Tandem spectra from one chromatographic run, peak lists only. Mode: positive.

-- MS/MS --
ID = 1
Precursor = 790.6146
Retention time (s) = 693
# ProductMz | Abundance
724.6349 | 14
723.6298 | 39
722.6242 | 100
420.2658 | 22
340.2911 | 2

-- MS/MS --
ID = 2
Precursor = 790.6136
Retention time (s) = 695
# ProductMz | Abundance
790.6158 | 4
724.6331 | 13
723.6246 | 38
722.6249 | 100
421.2698 | 7
420.2697 | 21
201.1678 | 2
185.0460 | 2
176.0333 | 3
167.1230 | 2

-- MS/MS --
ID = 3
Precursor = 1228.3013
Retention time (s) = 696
# ProductMz | Abundance
1228.3102 | 70
1226.3029 | 100
1225.2963 | 69
722.6345 | 11
506.1121 | 9
447.1170 | 11
446.1209 | 14
445.1146 | 16
432.0963 | 11
431.0887 | 47
430.0918 | 26
429.0851 | 23
377.0793 | 9
375.0892 | 13
374.0951 | 26
373.0963 | 37
372.0987 | 29
371.0977 | 30
361.0265 | 15
360.0270 | 15
359.0322 | 31
358.0712 | 18
357.0648 | 49
356.0673 | 45
355.0681 | 49
302.0585 | 9
301.0570 | 21
300.0616 | 21
299.0614 | 28
297.0916 | 9
241.0853 | 10
240.1019 | 11
240.0893 | 11
225.0407 | 12
223.0638 | 9
169.0497 | 11

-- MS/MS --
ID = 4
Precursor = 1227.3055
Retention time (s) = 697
# ProductMz | Abundance
1227.3051 | 71
1225.3110 | 41
504.1035 | 11
503.1103 | 9
447.1153 | 16
446.1131 | 12
445.1240 | 23
432.0884 | 10
431.0841 | 29
430.0877 | 34
429.0891 | 28
416.0384 | 9
375.0771 | 14
374.0913 | 17
373.0946 | 51
372.1005 | 25
371.1003 | 49
369.1272 | 9
362.0266 | 11
361.0273 | 25
360.0308 | 13
359.0680 | 9
358.0688 | 34
357.0638 | 50
356.0703 | 40
355.0665 | 100
341.0155 | 11
301.0591 | 14
300.0617 | 18
299.0596 | 55
298.0754 | 15
240.0942 | 12
239.0937 | 16
225.0400 | 13
223.0609 | 14
167.0552 | 9

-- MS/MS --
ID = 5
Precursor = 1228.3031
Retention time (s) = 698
# ProductMz | Abundance
1228.3068 | 97
1226.2976 | 100
1225.3022 | 76
506.1014 | 10
503.1104 | 15
449.1144 | 13
448.1057 | 18
447.1116 | 13
445.1378 | 22
433.0942 | 11
432.0837 | 23
431.0948 | 20
430.0832 | 23
429.0867 | 34
375.1035 | 10
374.0949 | 11
373.0930 | 21
372.1096 | 28
371.0978 | 50
362.0376 | 13
361.0187 | 14
360.0602 | 10
360.0273 | 14
359.0624 | 21
359.0258 | 29
358.0721 | 21
357.0648 | 41
356.0693 | 37
355.0703 | 56
301.0551 | 29
300.0636 | 28
240.0940 | 31
239.0881 | 16
225.0581 | 20
223.0648 | 22
168.0579 | 15

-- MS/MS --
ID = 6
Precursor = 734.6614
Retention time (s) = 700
# ProductMz | Abundance
734.6655 | 100
732.6091 | 8
731.5782 | 8
686.5267 | 5
479.3138 | 5
447.3498 | 6
437.3466 | 5
335.1919 | 5
256.1868 | 5
205.1939 | 6
167.0700 | 5
139.0340 | 5

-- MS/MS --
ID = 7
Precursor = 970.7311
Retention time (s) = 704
# ProductMz | Abundance
970.7297 | 100
968.7149 | 11
907.5284 | 23
903.7647 | 5
902.6973 | 5
899.7297 | 6
856.5940 | 4
818.6517 | 4
667.4061 | 6
643.5289 | 5
629.2265 | 10
596.4778 | 5
591.2803 | 6
580.3997 | 4
576.3988 | 6
567.4151 | 5
554.2342 | 5
553.2180 | 12
548.4239 | 4
538.3729 | 4
464.2837 | 4
463.3521 | 4
424.2408 | 6
423.2299 | 4
408.1592 | 4
405.3750 | 5
397.2390 | 5
391.1785 | 4
377.1995 | 5
325.1122 | 6
287.1560 | 4
251.1622 | 5
233.1424 | 6
156.9885 | 6

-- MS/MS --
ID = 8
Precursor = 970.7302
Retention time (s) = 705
# ProductMz | Abundance
970.7290 | 100
968.7669 | 11
968.7105 | 12
907.5309 | 5
901.6525 | 6
899.7227 | 6
891.6802 | 6
767.6321 | 6
688.4583 | 7
629.2444 | 18
583.2277 | 5
575.1877 | 6
553.2228 | 22
467.3018 | 6
461.3692 | 8
413.3645 | 6
409.1621 | 6
391.1572 | 7
368.1174 | 7
364.1899 | 5
301.9872 | 5
296.1399 | 8
259.0746 | 7
245.1445 | 6
166.0723 | 7
149.0503 | 6
148.0854 | 6

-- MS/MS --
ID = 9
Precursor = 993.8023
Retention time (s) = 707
# ProductMz | Abundance
991.8023 | 8
946.5182 | 7
945.5148 | 9
925.5320 | 11
924.5206 | 24
923.5338 | 23
886.5137 | 10
885.4767 | 20
646.2263 | 12
645.2260 | 36
641.2523 | 8
608.2078 | 12
576.3588 | 8
520.3649 | 7
464.2248 | 43
418.2172 | 12
409.1646 | 40
408.1629 | 100
407.1510 | 7
406.1447 | 7
391.1693 | 20
391.1444 | 24
390.1492 | 43
389.1455 | 9
388.1406 | 19
383.1266 | 7
372.1336 | 14
362.1540 | 14
353.2619 | 7
344.1462 | 22
316.1513 | 7
299.1447 | 7
298.1461 | 22
264.0365 | 8
179.0786 | 7
177.1321 | 9

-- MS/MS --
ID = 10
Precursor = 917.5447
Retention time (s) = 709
# ProductMz | Abundance
917.5514 | 11
914.7248 | 5
914.6584 | 5
900.5418 | 7
899.5327 | 10
853.6591 | 6
852.6511 | 29
851.6389 | 53
645.2211 | 4
641.2499 | 6
640.2758 | 10
640.2372 | 11
639.2456 | 58
623.2463 | 5
622.2335 | 37
621.2322 | 100
604.2418 | 6
595.2493 | 9
594.2434 | 4
581.2443 | 4
580.2337 | 7
579.2251 | 17
562.2167 | 14
561.2166 | 7
552.2369 | 10
551.2396 | 7
537.2355 | 6
535.2350 | 7
534.2271 | 7
521.2100 | 4
517.2141 | 6
341.2266 | 4
225.1458 | 5
185.1370 | 4
163.1161 | 5
161.0152 | 5

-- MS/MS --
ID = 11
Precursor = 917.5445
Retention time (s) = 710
# ProductMz | Abundance
917.5533 | 12
901.5162 | 9
899.5457 | 8
899.5110 | 9
853.6353 | 5
852.6395 | 24
851.6336 | 68
644.2303 | 6
641.2554 | 12
640.2415 | 23
639.2441 | 63
623.2427 | 7
622.2308 | 29
621.2320 | 100
595.2547 | 10
581.2329 | 8
580.2286 | 11
579.2225 | 16
579.1852 | 5
564.2283 | 5
562.2252 | 11
561.2108 | 6
553.2400 | 7
552.2319 | 21
551.2687 | 6
551.2344 | 8
547.2281 | 5
536.2319 | 5
535.2365 | 5
533.2178 | 6
520.2390 | 6
518.2268 | 9
517.2283 | 11
469.3461 | 5
411.3618 | 6
223.0918 | 5

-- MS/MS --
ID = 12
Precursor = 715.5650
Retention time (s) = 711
# ProductMz | Abundance
715.5594 | 37
713.5870 | 5
647.5846 | 5
632.8436 | 4
597.5010 | 6
461.1928 | 6
435.3077 | 4
434.3110 | 27
433.4095 | 4
433.3051 | 100
421.3395 | 4
417.2197 | 5
410.3952 | 4
378.3127 | 4
375.2093 | 4
364.3094 | 4
327.0996 | 4
312.3251 | 5
310.3135 | 6
307.1898 | 7
300.1364 | 4
255.2043 | 4
238.1055 | 4
155.0665 | 4
141.0903 | 4
118.9587 | 3
105.0676 | 5

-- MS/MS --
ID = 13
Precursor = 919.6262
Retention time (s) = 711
# ProductMz | Abundance
917.5454 | 6
916.6689 | 6
901.5474 | 12
855.6573 | 6
853.6324 | 22
853.5369 | 6
852.6365 | 71
851.6345 | 100
841.9662 | 6
646.2269 | 16
645.2279 | 46
644.2520 | 9
641.2507 | 27
640.2515 | 23
639.2418 | 19
623.2469 | 6
622.2336 | 28
621.2302 | 56
620.2273 | 7
612.2371 | 10
609.2371 | 6
602.2224 | 8
601.2018 | 18
595.1827 | 6
579.2173 | 9
569.2189 | 12
552.2314 | 9
551.2244 | 8
519.2353 | 9
468.3086 | 6
448.4222 | 6
431.3347 | 6
230.2450 | 10
158.9576 | 8
147.1092 | 7
132.9805 | 6

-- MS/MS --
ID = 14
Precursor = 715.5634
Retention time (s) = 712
# ProductMz | Abundance
715.5610 | 43
697.5439 | 5
672.4747 | 4
597.4770 | 4
503.3175 | 4
474.3425 | 4
463.3407 | 4
439.3480 | 5
436.3113 | 4
434.3127 | 38
433.3043 | 100
433.2577 | 3
406.3309 | 3
393.2978 | 4
391.3344 | 3
383.3512 | 4
377.3171 | 3
366.2909 | 4
339.2971 | 3
307.2007 | 4
295.2279 | 7
293.2113 | 6
255.2058 | 4
223.1649 | 3
204.1037 | 3
203.1029 | 3
191.0998 | 3
175.1165 | 4
157.0988 | 3
145.1010 | 4
135.9679 | 3
119.0845 | 4

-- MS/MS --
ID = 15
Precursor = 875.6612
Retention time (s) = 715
# ProductMz | Abundance
875.6592 | 100
873.6600 | 21
872.7704 | 7
872.5956 | 7
871.6954 | 6
871.5707 | 5
855.5356 | 5
831.5630 | 6
762.5260 | 6
761.5312 | 6
720.5260 | 6
633.4323 | 9
596.2612 | 9
594.2765 | 6
593.2374 | 5
583.1123 | 5
577.5115 | 8
573.4814 | 8
553.2931 | 5
523.2402 | 5
473.4308 | 5
303.2399 | 5
281.1369 | 5
193.1409 | 7
176.0588 | 11
175.0312 | 8
173.1400 | 7
163.1095 | 7
158.9639 | 6
97.0993 | 8
96.0848 | 6

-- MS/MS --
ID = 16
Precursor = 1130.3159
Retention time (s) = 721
# ProductMz | Abundance
1128.7242 | 6
579.1306 | 7
505.0968 | 6
503.1069 | 19
491.0536 | 8
490.0531 | 7
489.0563 | 9
433.0698 | 8
431.0823 | 12
430.0846 | 21
429.0854 | 85
415.0388 | 15
375.0758 | 7
373.0722 | 10
370.1219 | 7
369.1152 | 9
362.0365 | 6
360.0267 | 9
359.0268 | 33
358.0628 | 6
357.0669 | 24
356.0702 | 26
355.0684 | 100
313.1092 | 9
301.0651 | 11
300.0596 | 17
299.0599 | 48
295.1040 | 24
282.0522 | 6
281.0533 | 14
240.0946 | 23
239.0905 | 78
225.0388 | 12
221.0812 | 20
190.0743 | 6
167.0509 | 51

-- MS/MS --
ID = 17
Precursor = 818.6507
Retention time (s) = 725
# ProductMz | Abundance
818.6545 | 100
789.6512 | 6
753.4602 | 5
709.5370 | 5
708.5522 | 8
707.5275 | 10
706.5300 | 20
662.5389 | 19
660.5146 | 8
576.3841 | 8
551.4083 | 7
550.4056 | 25
548.3848 | 9
505.4163 | 8
504.3986 | 21
482.1846 | 5
464.2502 | 6
437.2598 | 5
437.0142 | 5
436.2704 | 8
423.3668 | 6
392.2886 | 7
373.2283 | 5
351.1779 | 6
324.1421 | 14
279.1132 | 5
277.0642 | 6
262.1442 | 10
259.1663 | 5
235.1636 | 6
230.1656 | 5
218.1199 | 6
215.1171 | 5
204.0984 | 5
132.0994 | 5
119.0814 | 5

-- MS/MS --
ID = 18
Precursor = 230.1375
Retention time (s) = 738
# ProductMz | Abundance
230.1381 | 100
225.8565 | 2
214.1345 | 3
213.1167 | 3
189.1096 | 14
188.1057 | 2
185.0943 | 2
176.0885 | 5
174.0723 | 3
173.0753 | 4
172.0833 | 8
155.9767 | 3
150.0695 | 2
149.0783 | 17
148.0837 | 44
147.0874 | 2
124.0838 | 49
121.0629 | 4
108.0648 | 2
107.0585 | 11

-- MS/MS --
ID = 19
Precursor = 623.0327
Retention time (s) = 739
# ProductMz | Abundance
623.0301 | 100
559.0168 | 6
558.0157 | 30
541.0059 | 11
540.0060 | 74
478.9942 | 6
477.9876 | 39
475.9956 | 20
457.9760 | 5
455.9840 | 15
433.9875 | 5
416.9691 | 5
415.9683 | 16
414.9574 | 5
413.9785 | 15
393.9702 | 31
373.9619 | 7
371.9695 | 5
353.9475 | 7
352.9387 | 5
351.9595 | 10
333.9633 | 6
331.9499 | 17
329.9561 | 8
316.9412 | 6
290.9258 | 5
289.9386 | 14
287.9496 | 6
269.9347 | 10
248.9780 | 4
247.9317 | 5
228.9757 | 4
226.9495 | 5
216.9222 | 4
204.9750 | 4
167.9973 | 5

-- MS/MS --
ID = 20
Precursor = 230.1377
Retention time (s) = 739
# ProductMz | Abundance
230.1378 | 100
214.0984 | 2
214.0811 | 1
212.1163 | 2
212.0799 | 2
202.0820 | 2
200.1005 | 1
196.1037 | 1
196.0755 | 2
190.1098 | 4
189.1128 | 7
187.1005 | 2
173.0820 | 4
172.0836 | 8
171.0805 | 1
170.0905 | 2
155.9836 | 2
150.0869 | 3
149.0791 | 21
148.0837 | 37
141.0759 | 2
131.0545 | 2
127.9418 | 2
124.0841 | 40
121.0707 | 2
118.9625 | 2
113.9355 | 2
108.0801 | 2
108.0527 | 1
107.0570 | 18
99.9164 | 2

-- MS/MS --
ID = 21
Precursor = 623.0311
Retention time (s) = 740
# ProductMz | Abundance
623.0336 | 82
559.0260 | 4
558.0169 | 26
541.0117 | 4
540.0046 | 100
493.9991 | 6
477.9878 | 39
475.9905 | 31
457.9835 | 6
456.9897 | 6
455.9929 | 18
434.9788 | 4
415.9735 | 21
413.9721 | 11
395.9778 | 4
394.9698 | 4
393.9672 | 28
373.9638 | 5
354.9410 | 7
353.9578 | 5
352.9403 | 4
351.9599 | 8
349.9673 | 6
336.9459 | 4
333.9521 | 4
331.9514 | 9
329.9566 | 5
310.9367 | 4
309.9430 | 4
290.9243 | 6
287.9449 | 10
269.9389 | 7
226.9517 | 5
218.9304 | 5
216.9214 | 8
204.9692 | 4

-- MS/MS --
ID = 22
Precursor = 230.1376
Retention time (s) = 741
# ProductMz | Abundance
230.1371 | 100
216.1037 | 2
214.9320 | 2
213.1148 | 3
191.0900 | 2
190.1114 | 3
189.1111 | 10
188.9285 | 2
173.0847 | 2
172.0847 | 8
161.9621 | 2
151.0861 | 2
150.1316 | 2
149.0800 | 12
148.0822 | 29
135.0799 | 2
125.0866 | 6
124.0839 | 49
122.0827 | 3
121.0742 | 2
120.0805 | 3
107.0586 | 20

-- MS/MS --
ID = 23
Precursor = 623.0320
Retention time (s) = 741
# ProductMz | Abundance
623.0313 | 100
558.0182 | 45
541.0091 | 17
540.0052 | 94
495.9959 | 4
478.9702 | 7
477.9894 | 47
475.9928 | 20
457.9850 | 6
455.9855 | 11
415.9724 | 20
413.9782 | 18
395.9685 | 6
393.9726 | 19
353.9565 | 5
351.9582 | 11
333.9502 | 6
331.9507 | 18
329.9545 | 10
291.9355 | 5
290.9251 | 6
289.9388 | 6
287.9505 | 7
274.9294 | 8
269.9386 | 6
248.9805 | 4
243.9360 | 4

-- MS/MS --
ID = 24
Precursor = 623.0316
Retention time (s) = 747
# ProductMz | Abundance
623.0309 | 97
558.0185 | 32
541.0045 | 14
540.0054 | 100
477.9885 | 45
475.9930 | 22
457.9851 | 10
456.9880 | 5
455.9850 | 21
415.9703 | 15
413.9746 | 22
395.9682 | 6
393.9678 | 20
353.9547 | 6
351.9572 | 9
333.9496 | 5
331.9532 | 11
311.9441 | 7
309.9468 | 5
291.9353 | 5
290.9231 | 4
289.9413 | 8
269.9312 | 4
204.9718 | 4
125.9876 | 5

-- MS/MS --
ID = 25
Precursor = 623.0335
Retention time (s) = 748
# ProductMz | Abundance
623.0312 | 100
559.0178 | 4
558.0161 | 32
541.0111 | 12
540.0052 | 100
478.9846 | 6
477.9882 | 37
475.9910 | 24
457.9806 | 6
455.9842 | 18
415.9710 | 19
413.9774 | 15
395.9624 | 4
394.9748 | 4
393.9699 | 26
373.9615 | 7
354.9395 | 4
353.9548 | 4
351.9587 | 7
333.9494 | 4
331.9523 | 12
291.9373 | 5
290.9243 | 5
289.9431 | 6
287.9483 | 4
269.9343 | 4
204.9696 | 4
125.9878 | 5

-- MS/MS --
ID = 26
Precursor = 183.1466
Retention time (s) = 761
# ProductMz | Abundance
180.8835 | 3
161.9046 | 3
160.9627 | 3
159.9654 | 10
155.0022 | 3
154.9601 | 9
152.0175 | 3
149.9843 | 3
149.0102 | 4
148.9745 | 4
141.9545 | 10
140.9575 | 5
137.9727 | 4
137.9515 | 3
136.9487 | 11
135.0771 | 3
134.0163 | 3
131.9708 | 100
129.9732 | 5
127.9735 | 3
124.9618 | 3
118.9330 | 5
117.9763 | 9
117.9526 | 3
116.9688 | 12
116.9483 | 4
115.9671 | 8
114.9573 | 5
113.9615 | 27
113.0384 | 4
108.9641 | 4
100.9318 | 8
99.9335 | 3
98.9616 | 4
98.0641 | 3
97.9647 | 50

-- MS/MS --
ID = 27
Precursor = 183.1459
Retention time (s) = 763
# ProductMz | Abundance
169.9898 | 3
161.9054 | 5
159.9669 | 13
154.9898 | 4
154.9636 | 12
154.9359 | 3
152.0198 | 4
149.9837 | 11
148.9736 | 5
148.9607 | 4
145.0653 | 3
143.9938 | 3
136.9500 | 15
135.9515 | 6
134.0149 | 4
133.9722 | 4
132.9708 | 4
131.9709 | 100
129.9812 | 7
128.9336 | 4
127.9687 | 3
126.9622 | 4
123.8910 | 3
117.9722 | 4
116.9680 | 18
115.9751 | 8
114.9627 | 15
114.9381 | 4
113.9617 | 30
109.0690 | 3
100.9286 | 7
98.9639 | 7
97.9652 | 47
95.9845 | 4
95.9743 | 3
95.0633 | 3

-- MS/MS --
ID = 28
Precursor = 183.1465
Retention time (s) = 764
# ProductMz | Abundance
177.9582 | 5
165.1092 | 4
165.0493 | 4
164.9861 | 7
160.9686 | 5
159.9692 | 4
155.9692 | 4
154.9881 | 10
154.9602 | 15
153.9890 | 4
148.9724 | 9
147.9907 | 5
141.9546 | 19
140.9451 | 9
139.9711 | 4
138.9511 | 5
136.9512 | 13
133.9880 | 4
133.9541 | 5
131.9715 | 100
129.9736 | 4
127.9733 | 7
127.0737 | 5
126.0307 | 4
125.9582 | 5
119.0841 | 6
117.9757 | 4
117.9419 | 4
116.9705 | 20
115.9773 | 13
113.9596 | 70
112.9592 | 5
108.9546 | 5
100.9341 | 4
98.9656 | 7
97.9661 | 76

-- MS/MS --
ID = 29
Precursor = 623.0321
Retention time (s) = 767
# ProductMz | Abundance
623.0328 | 99
559.0156 | 4
558.0162 | 34
541.0074 | 10
540.0067 | 100
478.9902 | 4
477.9897 | 40
475.9920 | 22
457.9828 | 7
455.9858 | 23
415.9716 | 17
413.9776 | 17
395.9667 | 6
393.9683 | 27
373.9659 | 5
353.9531 | 6
351.9609 | 7
331.9517 | 13
329.9559 | 4
291.9375 | 4
290.9283 | 5
289.9405 | 8
287.9457 | 4
274.9316 | 4
204.9715 | 4

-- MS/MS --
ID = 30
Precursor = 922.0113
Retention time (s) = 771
# ProductMz | Abundance
922.0075 | 100
834.6894 | 6
826.0500 | 7
789.9948 | 8
720.7905 | 6
673.8273 | 7
622.0264 | 19
615.7287 | 9
573.7851 | 6
539.8638 | 7
524.9273 | 5
455.0663 | 5
344.9733 | 6
301.1568 | 6
295.1029 | 5

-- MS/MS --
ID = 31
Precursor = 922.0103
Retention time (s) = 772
# ProductMz | Abundance
922.0150 | 100
824.3940 | 5
705.9824 | 5
696.4689 | 6
679.7667 | 4
629.1566 | 5
622.0302 | 11
603.0419 | 6
508.9310 | 5
481.8822 | 5
414.8988 | 5
301.1398 | 16
283.0433 | 4
273.9293 | 5
263.0255 | 4
259.8884 | 4

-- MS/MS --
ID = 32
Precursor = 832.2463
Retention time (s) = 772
# ProductMz | Abundance
832.2421 | 9
756.6286 | 7
668.7120 | 7
644.0059 | 6
622.0255 | 26
504.1010 | 7
503.1129 | 8
496.4703 | 6
489.0579 | 9
429.0935 | 9
415.0304 | 22
373.0968 | 8
360.0270 | 10
359.0293 | 43
358.0598 | 11
357.0720 | 13
356.0652 | 38
355.0677 | 88
327.0359 | 7
303.0153 | 11
301.0592 | 12
300.0572 | 18
299.0586 | 100
295.1039 | 7
285.0083 | 24
281.0543 | 11
241.0891 | 21
240.0977 | 11
239.0934 | 61
225.0403 | 39
221.0754 | 16
211.0040 | 6
207.0315 | 6
192.9960 | 6
167.0506 | 11
149.0417 | 7

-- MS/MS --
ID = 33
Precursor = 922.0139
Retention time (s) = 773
# ProductMz | Abundance
922.0091 | 100
791.0013 | 5
789.9831 | 6
783.2993 | 6
761.6666 | 5
753.2310 | 5
705.9709 | 5
690.7552 | 6
679.3671 | 5
677.9847 | 5
644.0080 | 11
622.1765 | 5
622.0286 | 8
620.0727 | 5
505.5384 | 8
495.3473 | 5
440.7620 | 4
301.9463 | 4
301.1393 | 8
247.1208 | 5

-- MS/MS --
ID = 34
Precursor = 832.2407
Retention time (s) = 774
# ProductMz | Abundance
829.0277 | 7
622.0355 | 11
590.2115 | 7
576.8384 | 8
544.7775 | 7
503.1111 | 10
447.0920 | 7
418.9954 | 12
417.0394 | 7
416.0280 | 10
415.0359 | 37
400.9828 | 10
392.0235 | 7
373.0885 | 24
360.0405 | 8
359.0276 | 47
357.0683 | 25
356.0669 | 14
355.0670 | 100
303.0206 | 17
301.0572 | 18
300.0601 | 7
299.0595 | 78
295.0978 | 8
285.0034 | 20
281.0475 | 14
241.0940 | 11
240.0974 | 11
239.0932 | 96
225.0428 | 12
209.1150 | 16
208.0996 | 8
169.0557 | 7
167.0543 | 28
149.0408 | 8
112.0767 | 10

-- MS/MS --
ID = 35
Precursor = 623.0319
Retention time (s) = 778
# ProductMz | Abundance
623.0316 | 86
559.0211 | 3
558.0160 | 33
541.0110 | 10
540.0056 | 100
478.9902 | 4
477.9891 | 39
475.9922 | 20
457.9829 | 6
455.9882 | 18
415.9718 | 14
413.9754 | 14
395.9655 | 4
393.9706 | 25
373.9664 | 4
353.9564 | 4
352.9498 | 4
351.9571 | 8
333.9475 | 3
331.9525 | 14
329.9586 | 4
290.9247 | 4
289.9409 | 8
287.9477 | 7
269.9357 | 5
248.9775 | 3
204.9708 | 4

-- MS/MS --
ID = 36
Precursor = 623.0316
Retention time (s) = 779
# ProductMz | Abundance
623.0323 | 83
559.0204 | 3
558.0161 | 34
541.0084 | 9
540.0052 | 100
478.9894 | 4
477.9890 | 39
475.9939 | 20
457.9814 | 6
455.9857 | 23
415.9709 | 14
413.9761 | 11
411.9825 | 3
395.9654 | 3
393.9688 | 21
391.9769 | 4
373.9644 | 3
353.9536 | 6
352.9440 | 4
351.9602 | 7
349.9628 | 3
333.9468 | 4
331.9530 | 12
329.9584 | 4
309.9502 | 4
292.9220 | 3
291.9371 | 4
290.9259 | 6
289.9413 | 7
247.9296 | 4

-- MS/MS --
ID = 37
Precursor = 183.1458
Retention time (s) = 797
# ProductMz | Abundance
181.1323 | 8
177.9798 | 6
174.9859 | 6
167.9989 | 8
165.0740 | 8
159.9710 | 9
154.9626 | 10
148.9541 | 6
142.0441 | 6
137.9549 | 8
136.9530 | 8
132.9710 | 12
131.9719 | 100
131.0708 | 6
129.9813 | 7
126.0891 | 6
124.9722 | 6
118.9378 | 6
117.9799 | 9
116.9703 | 9
113.9600 | 38
110.0938 | 6
105.0667 | 6
100.9310 | 6
98.9704 | 8
97.9656 | 46

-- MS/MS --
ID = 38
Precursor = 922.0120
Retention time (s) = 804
# ProductMz | Abundance
922.0186 | 100
644.0121 | 13
532.8243 | 4
422.9584 | 4
307.1112 | 5
301.1370 | 7
276.9561 | 6
100.1130 | 6

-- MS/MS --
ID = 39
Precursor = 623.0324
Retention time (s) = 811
# ProductMz | Abundance
623.0323 | 89
559.0248 | 5
558.0151 | 32
541.0066 | 12
540.0058 | 100
478.9853 | 4
477.9890 | 40
475.9938 | 21
457.9818 | 6
456.9910 | 3
455.9868 | 21
415.9705 | 14
413.9771 | 18
395.9644 | 5
393.9686 | 21
391.9731 | 3
373.9628 | 5
353.9554 | 6
351.9587 | 9
331.9512 | 12
329.9546 | 4
291.9364 | 5
290.9275 | 4
289.9421 | 6
287.9455 | 5
274.9325 | 4
269.9355 | 4
125.9897 | 3

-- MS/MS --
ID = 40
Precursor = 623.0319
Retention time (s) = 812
# ProductMz | Abundance
623.0314 | 89
559.0210 | 4
558.0175 | 34
541.0075 | 12
540.0063 | 100
478.9898 | 4
477.9884 | 36
475.9934 | 24
457.9819 | 8
455.9864 | 22
415.9704 | 15
413.9763 | 17
395.9646 | 5
393.9689 | 23
391.9724 | 3
373.9651 | 4
353.9549 | 6
351.9585 | 8
333.9490 | 4
331.9528 | 14
329.9570 | 5
309.9501 | 5
291.9348 | 4
290.9278 | 4
289.9422 | 7
269.9359 | 4

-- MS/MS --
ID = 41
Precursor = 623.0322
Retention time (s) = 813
# ProductMz | Abundance
623.0322 | 99
602.0239 | 4
559.0175 | 4
558.0171 | 33
541.0094 | 13
540.0052 | 100
494.0014 | 4
478.9910 | 5
477.9881 | 41
475.9939 | 22
457.9805 | 7
455.9858 | 21
416.9589 | 5
415.9712 | 19
413.9765 | 17
411.9785 | 4
395.9665 | 5
393.9694 | 27
391.9747 | 4
373.9613 | 4
353.9555 | 6
352.9438 | 4
351.9579 | 10
349.9631 | 4
333.9476 | 4
331.9507 | 12
329.9527 | 4
311.9443 | 4
291.9358 | 6
290.9269 | 4
289.9417 | 9
287.9457 | 5
269.9346 | 5
247.9310 | 3
204.9720 | 4
125.9898 | 4

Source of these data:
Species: Atta texana
Instrument: maXis
Method: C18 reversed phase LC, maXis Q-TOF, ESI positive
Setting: fungus garden layer B
Extract: dichloromethane-methanol (2:1)
Material: fungus garden
Study: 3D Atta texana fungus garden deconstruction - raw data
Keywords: Atta texana, Fungus-growing Atta texana
Repository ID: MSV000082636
